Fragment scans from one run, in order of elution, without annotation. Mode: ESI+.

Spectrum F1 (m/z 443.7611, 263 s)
62.9285:1.000, 89.0594:0.841, 64.9269:0.405, 87.0435:0.369, 70.0646:0.307, 133.0853:0.256, 73.0285:0.252, 67.0536:0.243, 77.0385:0.243, 79.0537:0.218, 91.0539:0.212, 81.0696:0.200, 69.0697:0.184, 71.0493:0.155

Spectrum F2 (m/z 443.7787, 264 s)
62.9285:1.000, 89.0597:0.702, 64.9266:0.431, 87.0441:0.267, 70.0645:0.238, 77.0385:0.236, 73.0280:0.230, 91.0537:0.220, 67.0539:0.180, 133.0851:0.179, 79.0540:0.173, 81.0701:0.144, 80.0530:0.144, 69.0688:0.131

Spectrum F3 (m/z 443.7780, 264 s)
62.9285:1.000, 89.0594:0.838, 64.9269:0.436, 73.0280:0.296, 81.0691:0.254, 67.0536:0.250, 77.0380:0.244, 87.0439:0.226, 70.0645:0.213, 133.0851:0.200, 91.0536:0.199, 79.0537:0.189, 71.0483:0.144, 95.0849:0.136

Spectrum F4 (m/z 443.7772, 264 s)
62.9286:1.000, 89.0593:0.832, 64.9266:0.542, 73.0278:0.345, 87.0435:0.337, 77.0381:0.290, 67.0537:0.267, 70.0651:0.263, 91.0538:0.212, 133.0847:0.206, 81.0690:0.182, 79.0539:0.172, 69.0687:0.170, 80.0541:0.140

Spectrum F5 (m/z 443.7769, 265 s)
62.9286:1.000, 89.0595:0.789, 64.9269:0.396, 87.0437:0.298, 73.0281:0.266, 133.0858:0.243, 77.0383:0.237, 70.0650:0.214, 81.0695:0.199, 67.0536:0.184, 91.0535:0.169, 93.0692:0.165, 69.0700:0.160, 107.0847:0.132

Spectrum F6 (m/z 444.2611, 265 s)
62.9286:1.000, 89.0591:0.743, 64.9266:0.416, 87.0434:0.303, 73.0280:0.267, 77.0381:0.237, 79.0537:0.200, 70.0646:0.182, 133.0853:0.182, 81.0686:0.179, 91.0535:0.177, 93.0695:0.159, 67.0530:0.159, 71.0492:0.147

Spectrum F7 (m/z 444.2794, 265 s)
62.9285:1.000, 89.0595:0.840, 64.9267:0.387, 77.0380:0.321, 87.0435:0.277, 73.0281:0.265, 67.0536:0.248, 91.0536:0.246, 133.0856:0.230, 70.0653:0.193, 80.0542:0.171, 95.0846:0.157, 81.0694:0.138, 79.0537:0.136

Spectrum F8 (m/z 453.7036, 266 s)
62.9286:1.000, 89.0593:0.939, 64.9267:0.458, 77.0379:0.416, 87.0430:0.302, 70.0649:0.292, 67.0539:0.279, 91.0534:0.274, 133.0854:0.237, 73.0281:0.222, 69.0703:0.189, 79.0543:0.182, 81.0695:0.179, 93.0686:0.168

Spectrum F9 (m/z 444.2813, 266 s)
62.9287:1.000, 89.0593:0.603, 64.9266:0.347, 87.0435:0.283, 73.0276:0.246, 77.0377:0.219, 70.0653:0.191, 67.0530:0.185, 133.0860:0.177, 91.0538:0.169, 79.0540:0.140, 81.0687:0.113, 71.0486:0.110, 69.0695:0.106

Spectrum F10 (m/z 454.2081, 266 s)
62.9286:1.000, 89.0594:0.874, 64.9270:0.483, 77.0384:0.360, 87.0434:0.347, 91.0535:0.329, 67.0539:0.298, 70.0657:0.267, 73.0279:0.259, 79.0538:0.258, 133.0850:0.231, 81.0689:0.152, 69.0699:0.142, 71.0488:0.140

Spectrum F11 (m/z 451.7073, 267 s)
62.9286:1.000, 89.0595:0.714, 64.9266:0.332, 70.0648:0.292, 77.0384:0.242, 73.0282:0.229, 80.0544:0.195, 87.0435:0.188, 67.0538:0.187, 133.0849:0.186, 79.0539:0.183, 91.0539:0.168, 69.0698:0.162, 81.0691:0.155

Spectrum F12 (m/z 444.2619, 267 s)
62.9287:1.000, 89.0595:0.763, 64.9267:0.436, 87.0434:0.292, 67.0537:0.277, 133.0854:0.260, 70.0652:0.226, 77.0379:0.210, 73.0285:0.192, 81.0692:0.175, 79.0537:0.171, 69.0692:0.141, 95.0849:0.134, 91.0538:0.121

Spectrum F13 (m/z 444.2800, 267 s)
62.9288:1.000, 89.0593:0.751, 64.9265:0.448, 77.0380:0.318, 73.0283:0.287, 87.0436:0.275, 133.0855:0.266, 70.0648:0.260, 79.0537:0.241, 81.0700:0.238, 67.0540:0.230, 91.0538:0.227, 69.0696:0.172, 71.0482:0.169

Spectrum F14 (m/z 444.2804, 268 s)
62.9286:1.000, 89.0594:0.626, 64.9266:0.427, 73.0281:0.263, 87.0438:0.252, 77.0379:0.241, 67.0536:0.236, 133.0852:0.234, 70.0653:0.208, 81.0697:0.193, 79.0542:0.175, 69.0693:0.171, 91.0538:0.165, 93.0687:0.124

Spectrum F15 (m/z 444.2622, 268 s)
62.9285:1.000, 89.0596:0.722, 64.9269:0.443, 77.0382:0.338, 73.0281:0.250, 87.0439:0.249, 91.0537:0.239, 133.0851:0.232, 70.0649:0.231, 67.0539:0.219, 80.0533:0.213, 69.0694:0.206, 79.0533:0.167, 81.0694:0.144

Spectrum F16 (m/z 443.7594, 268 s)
62.9287:1.000, 89.0591:0.673, 64.9267:0.525, 87.0443:0.259, 73.0279:0.246, 77.0385:0.232, 67.0539:0.196, 81.0689:0.183, 91.0541:0.178, 79.0540:0.171, 70.0646:0.163, 93.0697:0.156, 102.0661:0.143, 133.0863:0.138

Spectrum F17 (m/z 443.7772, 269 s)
62.9287:1.000, 89.0591:0.750, 64.9266:0.459, 87.0439:0.307, 77.0382:0.288, 133.0851:0.275, 70.0646:0.245, 95.0849:0.227, 73.0281:0.226, 91.0538:0.226, 67.0533:0.199, 81.0689:0.197, 79.0538:0.192, 65.0377:0.150

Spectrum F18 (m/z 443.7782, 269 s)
62.9284:1.000, 89.0593:0.629, 64.9266:0.449, 77.0379:0.256, 73.0280:0.229, 67.0538:0.221, 91.0535:0.213, 87.0436:0.192, 70.0649:0.191, 81.0697:0.185, 79.0540:0.179, 133.0853:0.175, 69.0695:0.152, 71.0485:0.142

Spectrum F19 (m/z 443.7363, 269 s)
62.9228:1.000, 89.0509:0.759, 64.9206:0.452, 77.0314:0.315, 87.0355:0.314, 67.0478:0.246, 73.0211:0.229, 79.0462:0.190, 80.0460:0.187, 81.0616:0.185, 70.0582:0.183, 91.0452:0.172, 133.0734:0.168, 95.0759:0.149

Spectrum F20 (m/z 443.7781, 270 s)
62.9287:1.000, 89.0595:0.764, 64.9266:0.466, 87.0435:0.260, 70.0645:0.228, 133.0857:0.217, 67.0543:0.212, 77.0382:0.201, 79.0542:0.198, 73.0282:0.193, 91.0533:0.193, 81.0689:0.192, 69.0693:0.133, 95.0848:0.108

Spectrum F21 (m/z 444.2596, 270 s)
62.9287:1.000, 89.0591:0.658, 64.9269:0.427, 77.0383:0.249, 133.0849:0.234, 73.0281:0.218, 79.0535:0.194, 67.0538:0.190, 70.0643:0.188, 87.0438:0.185, 95.0841:0.169, 91.0531:0.169, 81.0694:0.157, 69.0701:0.144

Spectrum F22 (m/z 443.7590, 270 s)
62.9287:1.000, 89.0595:0.745, 64.9267:0.375, 70.0652:0.238, 77.0383:0.227, 133.0855:0.225, 91.0539:0.211, 67.0537:0.210, 73.0281:0.208, 87.0434:0.207, 81.0686:0.205, 79.0537:0.148, 73.0641:0.137, 69.0695:0.125

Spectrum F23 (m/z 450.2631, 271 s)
62.9286:1.000, 89.0594:0.696, 64.9267:0.518, 87.0438:0.317, 133.0856:0.274, 77.0384:0.269, 91.0541:0.248, 70.0651:0.232, 73.0285:0.228, 81.0689:0.213, 67.0538:0.198, 69.0695:0.189, 102.0667:0.188, 80.0530:0.173

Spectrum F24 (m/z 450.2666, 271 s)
62.9287:1.000, 89.0594:0.878, 64.9263:0.381, 87.0436:0.290, 133.0859:0.245, 91.0543:0.234, 73.0282:0.230, 70.0650:0.230, 77.0386:0.226, 69.0695:0.202, 67.0538:0.189, 81.0694:0.186, 79.0540:0.162, 102.0670:0.142

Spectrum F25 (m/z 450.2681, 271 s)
62.9286:1.000, 89.0593:0.757, 64.9271:0.446, 87.0437:0.285, 77.0379:0.233, 73.0280:0.230, 70.0650:0.228, 133.0850:0.226, 67.0533:0.196, 91.0539:0.192, 81.0698:0.174, 79.0536:0.167, 93.0689:0.164, 102.0672:0.142

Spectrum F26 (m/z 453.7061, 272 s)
62.9286:1.000, 89.0591:0.607, 64.9265:0.366, 73.0282:0.272, 91.0540:0.229, 87.0436:0.213, 77.0384:0.209, 70.0654:0.204, 81.0696:0.201, 133.0855:0.201, 67.0535:0.176, 69.0696:0.176, 79.0537:0.159, 95.0850:0.134

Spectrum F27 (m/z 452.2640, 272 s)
62.9287:1.000, 89.0591:0.716, 64.9269:0.464, 87.0436:0.334, 67.0536:0.281, 77.0386:0.275, 70.0644:0.252, 91.0534:0.241, 133.0853:0.237, 79.0537:0.219, 81.0696:0.202, 73.0278:0.200, 80.0528:0.168, 65.0380:0.149

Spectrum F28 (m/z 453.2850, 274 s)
446.2889:1.000, 62.9287:0.891, 89.0597:0.692, 168.1377:0.623, 362.2672:0.486, 447.2932:0.355, 64.9270:0.317, 67.0539:0.294, 87.0435:0.291, 73.0282:0.255, 81.0325:0.251, 81.0699:0.245, 372.2523:0.230, 77.0382:0.228

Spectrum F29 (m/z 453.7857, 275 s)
446.2890:1.000, 168.1374:0.800, 62.9288:0.769, 89.0591:0.589, 362.2676:0.482, 447.2923:0.457, 64.9267:0.334, 81.0331:0.302, 87.0436:0.283, 183.1012:0.242, 372.2516:0.238, 77.0385:0.221, 70.0645:0.204, 133.0859:0.200

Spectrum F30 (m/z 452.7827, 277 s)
62.9285:1.000, 89.0592:0.695, 64.9269:0.344, 67.0538:0.286, 87.0437:0.277, 73.0283:0.249, 77.0384:0.242, 446.2889:0.226, 70.0651:0.223, 168.1373:0.215, 91.0536:0.201, 133.0855:0.195, 80.0544:0.166, 79.0534:0.165

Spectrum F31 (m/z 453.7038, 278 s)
62.9288:1.000, 89.0591:0.679, 64.9269:0.443, 73.0276:0.341, 87.0433:0.309, 67.0538:0.302, 77.0378:0.292, 133.0861:0.233, 70.0652:0.226, 81.0694:0.215, 69.0700:0.184, 79.0541:0.161, 91.0533:0.157, 95.0851:0.150

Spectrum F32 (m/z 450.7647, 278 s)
62.9287:1.000, 89.0593:0.732, 64.9270:0.413, 77.0382:0.332, 87.0429:0.293, 73.0279:0.259, 91.0536:0.252, 67.0537:0.239, 81.0695:0.235, 79.0540:0.219, 93.0697:0.214, 133.0850:0.210, 70.0653:0.209, 69.0692:0.155

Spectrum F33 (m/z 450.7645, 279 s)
62.9286:1.000, 89.0592:0.733, 64.9267:0.360, 87.0434:0.318, 67.0541:0.284, 77.0385:0.270, 70.0650:0.237, 133.0855:0.215, 79.0536:0.203, 81.0692:0.176, 69.0697:0.173, 73.0279:0.172, 91.0531:0.166, 93.0690:0.161

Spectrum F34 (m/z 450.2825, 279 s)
62.9288:1.000, 89.0594:0.885, 64.9268:0.446, 87.0436:0.328, 77.0379:0.299, 70.0648:0.286, 67.0532:0.232, 73.0279:0.231, 91.0533:0.225, 79.0543:0.224, 133.0853:0.202, 95.0852:0.199, 81.0697:0.173, 69.0696:0.149

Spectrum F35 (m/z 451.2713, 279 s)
62.9286:1.000, 89.0591:0.572, 64.9268:0.382, 77.0385:0.277, 91.0538:0.261, 87.0432:0.248, 67.0534:0.242, 73.0279:0.213, 70.0648:0.204, 133.0854:0.194, 81.0697:0.157, 69.0697:0.156, 95.0847:0.155, 93.0692:0.144

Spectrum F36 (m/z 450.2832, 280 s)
62.9284:1.000, 89.0596:0.860, 64.9268:0.475, 87.0437:0.355, 77.0383:0.339, 70.0651:0.336, 73.0275:0.282, 67.0540:0.262, 91.0535:0.256, 133.0856:0.235, 79.0536:0.223, 81.0693:0.211, 69.0698:0.168, 71.0487:0.134

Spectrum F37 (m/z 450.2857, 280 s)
62.9286:1.000, 89.0588:0.816, 64.9270:0.393, 87.0434:0.306, 77.0382:0.299, 70.0649:0.261, 81.0696:0.254, 67.0537:0.246, 73.0279:0.227, 133.0850:0.212, 91.0534:0.205, 79.0538:0.172, 71.0490:0.152, 69.0697:0.151

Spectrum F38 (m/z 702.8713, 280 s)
62.9287:1.000, 89.0591:0.809, 64.9265:0.402, 77.0382:0.370, 70.0650:0.302, 87.0440:0.275, 73.0278:0.247, 69.0695:0.245, 67.0538:0.217, 81.0686:0.210, 91.0537:0.208, 133.0849:0.201, 79.0535:0.201, 80.0535:0.193

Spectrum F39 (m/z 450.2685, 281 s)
62.9286:1.000, 89.0594:0.690, 64.9268:0.369, 77.0378:0.281, 87.0439:0.280, 67.0535:0.256, 70.0648:0.230, 133.0855:0.210, 81.0696:0.194, 73.0276:0.182, 69.0696:0.162, 93.0700:0.154, 91.0539:0.150, 79.0530:0.138

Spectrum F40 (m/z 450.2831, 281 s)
62.9287:1.000, 89.0593:0.765, 64.9270:0.454, 87.0438:0.288, 70.0646:0.272, 81.0699:0.258, 67.0540:0.237, 133.0859:0.237, 73.0280:0.233, 91.0534:0.228, 79.0541:0.227, 77.0382:0.192, 69.0693:0.191, 95.0849:0.177

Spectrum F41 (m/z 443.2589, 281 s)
62.9285:1.000, 89.0591:0.711, 64.9266:0.432, 77.0382:0.318, 73.0281:0.282, 67.0539:0.281, 87.0440:0.279, 70.0650:0.272, 133.0854:0.206, 81.0696:0.205, 91.0532:0.190, 79.0537:0.168, 95.0850:0.162, 69.0693:0.157

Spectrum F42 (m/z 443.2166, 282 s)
62.9225:1.000, 89.0507:0.902, 64.9203:0.366, 77.0309:0.293, 87.0345:0.271, 67.0471:0.252, 133.0719:0.237, 73.0209:0.233, 70.0583:0.231, 81.0610:0.224, 91.0451:0.215, 79.0462:0.211, 69.0628:0.169, 71.0422:0.161

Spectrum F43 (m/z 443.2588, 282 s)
62.9285:1.000, 89.0595:0.703, 64.9266:0.423, 77.0382:0.305, 70.0648:0.269, 67.0535:0.266, 73.0279:0.220, 133.0853:0.201, 79.0539:0.193, 87.0435:0.192, 69.0699:0.188, 81.0695:0.182, 91.0539:0.177, 71.0852:0.132

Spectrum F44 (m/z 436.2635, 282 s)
62.9283:1.000, 89.0593:0.676, 64.9268:0.505, 77.0384:0.444, 70.0654:0.334, 81.0694:0.280, 87.0441:0.248, 67.0540:0.244, 133.0855:0.232, 73.0277:0.231, 93.0690:0.199, 69.0691:0.192, 91.0538:0.189, 79.0538:0.182

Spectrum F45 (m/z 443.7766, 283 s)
62.9286:1.000, 89.0597:0.737, 64.9266:0.392, 70.0650:0.332, 77.0384:0.286, 67.0535:0.237, 87.0432:0.221, 73.0280:0.201, 91.0535:0.196, 69.0689:0.190, 133.0863:0.180, 81.0692:0.177, 79.0539:0.167, 95.0849:0.157

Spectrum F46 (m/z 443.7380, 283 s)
62.9228:1.000, 89.0507:0.774, 64.9212:0.394, 67.0478:0.317, 77.0307:0.293, 87.0352:0.263, 79.0464:0.249, 70.0587:0.243, 81.0619:0.235, 73.0214:0.222, 133.0739:0.211, 91.0455:0.194, 69.0627:0.189, 80.0456:0.172

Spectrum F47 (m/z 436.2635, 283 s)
62.9287:1.000, 89.0592:0.674, 64.9268:0.337, 77.0383:0.334, 87.0437:0.309, 73.0284:0.264, 70.0653:0.236, 133.0848:0.235, 81.0697:0.235, 67.0539:0.222, 91.0544:0.216, 69.0697:0.210, 79.0532:0.204, 73.0642:0.137

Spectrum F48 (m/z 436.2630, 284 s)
62.9287:1.000, 89.0594:0.709, 64.9267:0.422, 67.0538:0.368, 77.0380:0.336, 81.0699:0.261, 73.0284:0.255, 91.0541:0.244, 95.0843:0.237, 70.0649:0.234, 87.0437:0.226, 133.0856:0.211, 71.0490:0.206, 69.0694:0.206

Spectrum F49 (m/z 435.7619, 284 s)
62.9286:1.000, 89.0591:0.625, 64.9267:0.373, 77.0381:0.356, 67.0536:0.227, 70.0648:0.221, 87.0438:0.205, 95.0849:0.195, 69.0695:0.194, 91.0540:0.189, 81.0694:0.172, 71.0488:0.154, 79.0540:0.148, 133.0860:0.141

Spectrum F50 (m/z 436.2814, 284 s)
62.9288:1.000, 89.0596:0.681, 64.9269:0.413, 77.0384:0.322, 67.0538:0.275, 70.0653:0.252, 87.0437:0.225, 91.0540:0.219, 133.0866:0.192, 81.0698:0.190, 73.0279:0.182, 95.0848:0.161, 79.0539:0.154, 69.0697:0.147

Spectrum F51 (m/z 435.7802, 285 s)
62.9287:1.000, 89.0594:0.684, 64.9270:0.502, 77.0384:0.338, 67.0540:0.298, 87.0436:0.265, 81.0699:0.206, 79.0537:0.204, 70.0648:0.202, 69.0697:0.185, 133.0862:0.159, 95.0854:0.158, 91.0536:0.150, 73.0283:0.145

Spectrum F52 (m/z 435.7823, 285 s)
62.9289:1.000, 89.0593:0.616, 77.0384:0.422, 64.9269:0.415, 67.0538:0.248, 87.0433:0.247, 70.0651:0.236, 91.0534:0.227, 81.0697:0.211, 73.0283:0.205, 79.0537:0.179, 133.0850:0.173, 69.0693:0.167, 93.0697:0.164

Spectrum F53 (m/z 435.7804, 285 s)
62.9287:1.000, 89.0595:0.689, 64.9269:0.402, 77.0388:0.340, 87.0434:0.245, 67.0537:0.234, 133.0860:0.217, 70.0653:0.216, 79.0538:0.209, 91.0534:0.189, 73.0289:0.183, 81.0694:0.181, 69.0694:0.123, 95.0853:0.114

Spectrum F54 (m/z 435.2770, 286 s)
62.9288:1.000, 89.0594:0.671, 64.9269:0.389, 77.0380:0.300, 133.0851:0.256, 67.0541:0.241, 70.0647:0.239, 91.0536:0.232, 87.0435:0.217, 69.0698:0.199, 81.0697:0.189, 79.0539:0.187, 93.0682:0.159, 73.0278:0.153

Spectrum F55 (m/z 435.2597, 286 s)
62.9288:1.000, 89.0593:0.641, 64.9267:0.374, 77.0383:0.317, 87.0435:0.296, 67.0536:0.286, 73.0276:0.270, 70.0651:0.249, 133.0852:0.226, 79.0542:0.213, 91.0538:0.197, 81.0693:0.178, 69.0703:0.174, 71.0485:0.166

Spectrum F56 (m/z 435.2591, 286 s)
62.9287:1.000, 89.0594:0.673, 64.9267:0.426, 77.0387:0.405, 91.0541:0.249, 67.0538:0.236, 79.0540:0.216, 87.0434:0.209, 133.0851:0.208, 81.0697:0.203, 73.0277:0.187, 70.0644:0.164, 69.0693:0.156, 73.0646:0.149

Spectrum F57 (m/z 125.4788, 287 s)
62.9288:1.000, 89.0595:0.735, 64.9269:0.469, 77.0380:0.325, 67.0540:0.294, 87.0442:0.287, 81.0689:0.285, 73.0279:0.268, 91.0536:0.229, 70.0652:0.225, 79.0544:0.209, 93.0694:0.188, 71.0494:0.163, 73.0642:0.149

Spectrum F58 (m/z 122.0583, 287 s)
62.9287:1.000, 89.0594:0.651, 64.9269:0.430, 67.0537:0.324, 77.0382:0.313, 73.0287:0.255, 87.0435:0.229, 70.0650:0.221, 81.0697:0.219, 69.0694:0.216, 79.0540:0.196, 91.0534:0.191, 98.9833:0.156, 95.0853:0.152

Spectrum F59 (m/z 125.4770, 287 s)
62.9287:1.000, 89.0595:0.603, 64.9268:0.372, 77.0382:0.258, 87.0436:0.230, 67.0539:0.212, 73.0277:0.210, 69.0695:0.209, 91.0536:0.199, 70.0654:0.189, 81.0694:0.188, 79.0537:0.186, 93.0690:0.145, 98.9831:0.135

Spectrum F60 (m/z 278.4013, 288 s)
62.9287:1.000, 89.0596:0.685, 64.9269:0.401, 77.0382:0.265, 87.0439:0.239, 81.0698:0.237, 67.0537:0.219, 73.0281:0.211, 98.9832:0.195, 79.0535:0.191, 91.0536:0.183, 93.0692:0.182, 69.0692:0.180, 70.0650:0.178

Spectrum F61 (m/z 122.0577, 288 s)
62.9288:1.000, 89.0593:0.660, 64.9267:0.472, 77.0385:0.346, 70.0647:0.292, 67.0536:0.285, 91.0538:0.243, 79.0537:0.229, 87.0434:0.222, 73.0286:0.190, 69.0698:0.181, 81.0697:0.171, 71.0840:0.144, 71.0490:0.136

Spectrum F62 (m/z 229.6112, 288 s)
62.9287:1.000, 89.0593:0.683, 64.9269:0.388, 70.0652:0.377, 77.0385:0.350, 91.0535:0.298, 87.0435:0.288, 133.0855:0.233, 73.0280:0.227, 81.0690:0.223, 79.0539:0.216, 69.0697:0.213, 67.0540:0.203, 95.0849:0.178

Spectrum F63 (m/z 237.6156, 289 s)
62.9286:1.000, 89.0595:0.599, 64.9267:0.393, 70.0651:0.354, 77.0380:0.317, 67.0535:0.268, 91.0537:0.236, 87.0435:0.197, 81.0693:0.188, 73.0281:0.178, 79.0534:0.168, 88.0750:0.155, 133.0857:0.151, 95.0851:0.149

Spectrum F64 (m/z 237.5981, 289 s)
62.9286:1.000, 89.0593:0.769, 70.0649:0.569, 64.9270:0.442, 77.0381:0.299, 67.0535:0.297, 133.0850:0.258, 73.0276:0.240, 87.0440:0.229, 91.0535:0.227, 81.0692:0.218, 88.0751:0.195, 98.9837:0.191, 69.0695:0.178

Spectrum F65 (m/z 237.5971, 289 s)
62.9286:1.000, 89.0595:0.852, 70.0649:0.633, 64.9267:0.518, 67.0537:0.361, 77.0382:0.325, 88.0752:0.311, 91.0538:0.302, 133.0852:0.261, 87.0446:0.251, 81.0691:0.246, 79.0540:0.245, 73.0281:0.234, 95.0844:0.197

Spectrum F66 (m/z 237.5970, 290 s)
62.9286:1.000, 70.0647:0.711, 89.0596:0.680, 64.9271:0.368, 77.0382:0.305, 67.0538:0.293, 81.0691:0.262, 88.0758:0.255, 133.0847:0.244, 87.0440:0.233, 91.0541:0.222, 69.0696:0.204, 73.0281:0.193, 93.0693:0.179

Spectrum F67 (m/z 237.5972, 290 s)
62.9286:1.000, 89.0591:0.757, 70.0649:0.638, 64.9266:0.483, 77.0381:0.318, 88.0748:0.298, 67.0539:0.279, 91.0536:0.241, 73.0281:0.233, 79.0538:0.224, 81.0696:0.220, 87.0440:0.187, 69.0696:0.183, 95.0850:0.175

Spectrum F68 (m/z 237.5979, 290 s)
62.9287:1.000, 70.0649:0.730, 89.0594:0.617, 64.9267:0.437, 77.0385:0.266, 88.0751:0.247, 73.0279:0.241, 71.0849:0.208, 87.0440:0.204, 91.0536:0.199, 67.0537:0.193, 81.0690:0.170, 69.0698:0.162, 133.0862:0.154

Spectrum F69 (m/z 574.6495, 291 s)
62.9287:1.000, 70.0652:0.764, 89.0591:0.585, 64.9268:0.392, 67.0538:0.277, 88.0753:0.267, 91.0538:0.228, 79.0539:0.221, 77.0386:0.213, 69.0699:0.206, 73.0279:0.204, 87.0437:0.193, 133.0854:0.169, 93.0691:0.167

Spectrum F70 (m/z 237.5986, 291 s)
62.9286:1.000, 70.0653:0.701, 89.0595:0.671, 64.9270:0.434, 77.0380:0.296, 67.0540:0.291, 79.0542:0.275, 88.0748:0.273, 91.0539:0.262, 87.0440:0.219, 81.0695:0.204, 71.0853:0.197, 69.0696:0.195, 73.0284:0.156

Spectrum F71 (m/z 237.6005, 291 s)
62.9288:1.000, 89.0594:0.741, 70.0649:0.711, 64.9266:0.438, 88.0753:0.366, 77.0383:0.312, 87.0433:0.291, 91.0537:0.264, 67.0539:0.262, 79.0538:0.242, 133.0856:0.221, 73.0282:0.220, 81.0693:0.199, 71.0853:0.188

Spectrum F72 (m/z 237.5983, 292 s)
62.9287:1.000, 89.0592:0.707, 70.0648:0.661, 64.9268:0.470, 88.0751:0.319, 77.0379:0.297, 91.0537:0.239, 133.0852:0.229, 67.0541:0.228, 87.0433:0.226, 81.0697:0.209, 73.0286:0.206, 69.0691:0.198, 79.0533:0.189

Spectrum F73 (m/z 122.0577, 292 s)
62.9288:1.000, 89.0594:0.615, 70.0648:0.437, 64.9265:0.394, 77.0387:0.302, 69.0696:0.279, 88.0751:0.266, 67.0537:0.261, 87.0436:0.258, 81.0695:0.196, 91.0543:0.189, 73.0277:0.178, 71.0851:0.177, 95.0847:0.156

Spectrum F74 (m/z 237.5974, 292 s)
62.9287:1.000, 89.0592:0.717, 70.0648:0.542, 64.9271:0.410, 77.0382:0.315, 67.0540:0.291, 87.0435:0.249, 88.0751:0.238, 73.0283:0.207, 79.0543:0.205, 69.0699:0.203, 91.0536:0.194, 71.0855:0.181, 81.0696:0.180

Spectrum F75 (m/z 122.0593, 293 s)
62.9289:1.000, 89.0592:0.640, 70.0647:0.439, 64.9267:0.379, 67.0541:0.301, 77.0381:0.251, 88.0755:0.218, 87.0433:0.212, 91.0540:0.198, 69.0692:0.187, 79.0539:0.179, 73.0284:0.176, 81.0693:0.162, 71.0847:0.159

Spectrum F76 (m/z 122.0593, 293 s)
62.9288:1.000, 89.0595:0.618, 70.0648:0.614, 64.9268:0.439, 77.0385:0.306, 67.0536:0.303, 91.0539:0.276, 87.0435:0.274, 88.0755:0.216, 73.0276:0.207, 81.0697:0.205, 79.0540:0.199, 95.0850:0.180, 71.0852:0.179

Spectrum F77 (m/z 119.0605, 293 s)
62.9286:1.000, 89.0593:0.693, 64.9270:0.438, 70.0647:0.437, 87.0435:0.328, 67.0540:0.300, 77.0380:0.253, 88.0760:0.235, 69.0698:0.233, 81.0691:0.220, 73.0276:0.188, 91.0537:0.184, 79.0543:0.161, 65.0379:0.155

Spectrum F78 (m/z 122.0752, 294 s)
62.9285:1.000, 89.0592:0.633, 70.0647:0.402, 64.9270:0.395, 77.0380:0.297, 87.0439:0.258, 67.0540:0.219, 73.0279:0.209, 79.0532:0.200, 91.0537:0.194, 69.0692:0.192, 81.0694:0.174, 95.0844:0.166, 88.0752:0.156

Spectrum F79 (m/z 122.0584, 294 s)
62.9286:1.000, 89.0595:0.552, 64.9269:0.316, 70.0648:0.311, 77.0381:0.233, 67.0542:0.231, 91.0536:0.216, 73.0281:0.199, 87.0438:0.192, 81.0691:0.177, 69.0695:0.166, 71.0494:0.161, 88.0752:0.157, 95.0846:0.150

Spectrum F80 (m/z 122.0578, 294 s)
62.9288:1.000, 89.0591:0.639, 64.9269:0.470, 70.0648:0.374, 77.0382:0.357, 87.0435:0.316, 91.0530:0.281, 67.0539:0.271, 81.0693:0.223, 73.0283:0.202, 69.0692:0.179, 93.0688:0.162, 71.0852:0.150, 88.0753:0.142

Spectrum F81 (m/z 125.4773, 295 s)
62.9287:1.000, 89.0593:0.763, 64.9269:0.459, 77.0380:0.362, 70.0646:0.310, 91.0541:0.240, 67.0539:0.225, 87.0439:0.223, 81.0693:0.208, 79.0536:0.167, 95.0848:0.165, 73.0282:0.164, 69.0691:0.143, 93.0688:0.133

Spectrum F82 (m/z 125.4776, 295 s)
62.9285:1.000, 89.0596:0.660, 64.9266:0.469, 77.0378:0.376, 70.0648:0.331, 91.0539:0.324, 67.0538:0.277, 79.0536:0.222, 87.0436:0.208, 73.0280:0.200, 81.0696:0.194, 71.0854:0.171, 95.0844:0.170, 69.0701:0.157

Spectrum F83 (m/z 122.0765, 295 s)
62.9286:1.000, 89.0594:0.583, 77.0383:0.472, 64.9269:0.383, 91.0539:0.347, 70.0647:0.305, 67.0538:0.269, 79.0540:0.255, 87.0440:0.234, 71.0853:0.209, 69.0698:0.195, 73.0281:0.189, 81.0694:0.187, 93.0680:0.164

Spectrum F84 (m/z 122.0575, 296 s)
62.9286:1.000, 89.0595:0.662, 77.0378:0.543, 64.9269:0.397, 91.0539:0.396, 70.0648:0.384, 67.0534:0.336, 79.0536:0.209, 81.0696:0.184, 73.0277:0.183, 87.0437:0.179, 95.0857:0.176, 69.0695:0.161, 80.0532:0.133

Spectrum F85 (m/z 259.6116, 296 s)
62.9285:1.000, 89.0593:0.718, 77.0385:0.606, 64.9265:0.443, 91.0537:0.436, 70.0649:0.371, 67.0537:0.298, 69.0695:0.260, 81.0699:0.241, 79.0533:0.227, 87.0442:0.224, 95.0853:0.216, 135.0428:0.203, 73.0283:0.198

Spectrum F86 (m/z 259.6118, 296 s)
62.9286:1.000, 89.0593:0.663, 77.0378:0.597, 91.0538:0.562, 64.9266:0.387, 67.0540:0.267, 135.0432:0.248, 70.0647:0.233, 81.0689:0.229, 87.0437:0.228, 133.0855:0.221, 69.0693:0.208, 73.0284:0.204, 71.0482:0.202

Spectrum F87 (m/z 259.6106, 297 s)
62.9286:1.000, 89.0592:0.621, 77.0380:0.527, 91.0539:0.521, 64.9265:0.432, 67.0539:0.271, 133.0856:0.267, 87.0433:0.267, 135.0434:0.251, 70.0648:0.248, 79.0542:0.224, 69.0693:0.214, 73.0284:0.213, 65.0380:0.207

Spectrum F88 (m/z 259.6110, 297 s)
62.9287:1.000, 89.0590:0.618, 64.9270:0.510, 91.0538:0.470, 77.0384:0.375, 73.0277:0.291, 70.0648:0.260, 69.0695:0.250, 67.0542:0.234, 79.0542:0.208, 71.0853:0.197, 135.0430:0.193, 133.0874:0.188, 87.0440:0.187

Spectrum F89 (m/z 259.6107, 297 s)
62.9286:1.000, 89.0591:0.612, 91.0534:0.563, 77.0381:0.397, 64.9265:0.364, 67.0537:0.288, 69.0696:0.239, 70.0649:0.236, 79.0538:0.209, 105.0697:0.176, 81.0699:0.166, 87.0437:0.162, 73.0280:0.158, 95.0850:0.146

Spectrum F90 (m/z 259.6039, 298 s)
62.9228:1.000, 89.0509:0.722, 91.0455:0.619, 77.0310:0.538, 64.9207:0.419, 70.0585:0.390, 67.0476:0.321, 69.0629:0.242, 79.0463:0.229, 81.0613:0.225, 95.0765:0.220, 87.0356:0.203, 135.0303:0.202, 73.0216:0.199

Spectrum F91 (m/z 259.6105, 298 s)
62.9286:1.000, 89.0591:0.842, 91.0540:0.760, 77.0380:0.559, 70.0648:0.459, 64.9267:0.375, 67.0541:0.313, 79.0540:0.284, 71.0848:0.280, 87.0440:0.274, 133.0856:0.227, 81.0692:0.215, 88.0755:0.200, 69.0696:0.193

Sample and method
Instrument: 6540 Q-TOF LC/MS
Preparation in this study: Purified toxin standards analysed by reverse-phase LC-MS/MS on an Agilent 6540 Q-TOF.
Run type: standard
Material: azaspiracid AZA-5
Project: MetaboLights MTBLS599 - GNPS Marine toxins spectral database for dereplication purpose
Keywords: GNPS Metabolomics MetaboLights
